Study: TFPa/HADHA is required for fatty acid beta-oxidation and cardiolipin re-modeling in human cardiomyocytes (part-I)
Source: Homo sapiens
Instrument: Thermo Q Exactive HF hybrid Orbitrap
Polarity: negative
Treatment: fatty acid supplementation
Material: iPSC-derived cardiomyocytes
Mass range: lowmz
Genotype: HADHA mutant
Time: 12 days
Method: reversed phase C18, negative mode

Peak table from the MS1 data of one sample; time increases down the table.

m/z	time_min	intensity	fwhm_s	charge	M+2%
299.132	0.55	3.1e5	3	-	-
490.172	0.55	3.0e5	2	1	-
143.990	0.55	2.0e5	6	-	-
321.207	0.55	1.4e5	4	-	-
289.087	0.56	7.6e5	2	1	-
241.181	0.56	4.1e5	3	1	-
194.905	0.56	1.6e5	4	-	-
116.971	0.57	2.4e5	7	-	-
433.155	0.57	1.6e5	2	-	-
381.228	0.57	4.2e5	3	1	-
445.187	0.57	2.5e5	2	1	-
119.946	0.57	2.5e5	7	-	-
331.095	0.57	2.1e5	2	-	-
367.213	0.57	2.0e5	3	-	-
355.140	0.57	1.9e5	3	-	-
273.092	0.58	3.1e5	3	1	-
212.056	0.59	1.9e5	9	-	-
223.170	0.60	1.4e5	1	-	-
106.040	0.61	5.9e5	7	-	-
547.255	0.61	5.5e5	2	-	-
239.059	0.61	5.2e5	2	-	-
267.196	0.61	4.2e5	2	-	-
159.975	0.61	4.0e5	4	-	-
279.124	0.61	3.5e5	2	-	-
101.932	0.61	2.6e5	7	-	-
142.040	0.61	2.1e5	11	-	-
257.176	0.61	2.0e5	2	-	-
223.028	0.61	1.8e5	2	-	-
457.187	0.61	1.6e5	4	-	-
108.019	0.61	1.5e5	10	-	-
199.170	0.61	2.6e5	2	-	-
210.059	0.61	2.2e5	12	-	-
156.980	0.61	1.8e5	4	-	-
118.003	0.61	1.8e5	7	-	-
143.915	0.63	4.6e5	5	-	-
134.893	0.63	2.6e5	4	-	-
243.196	0.64	1.0e6	2	1	-
279.233	0.64	1.4e5	13	1	-
465.168	0.64	8.2e5	2	-	-
212.085	0.64	7.8e5	34	-	-
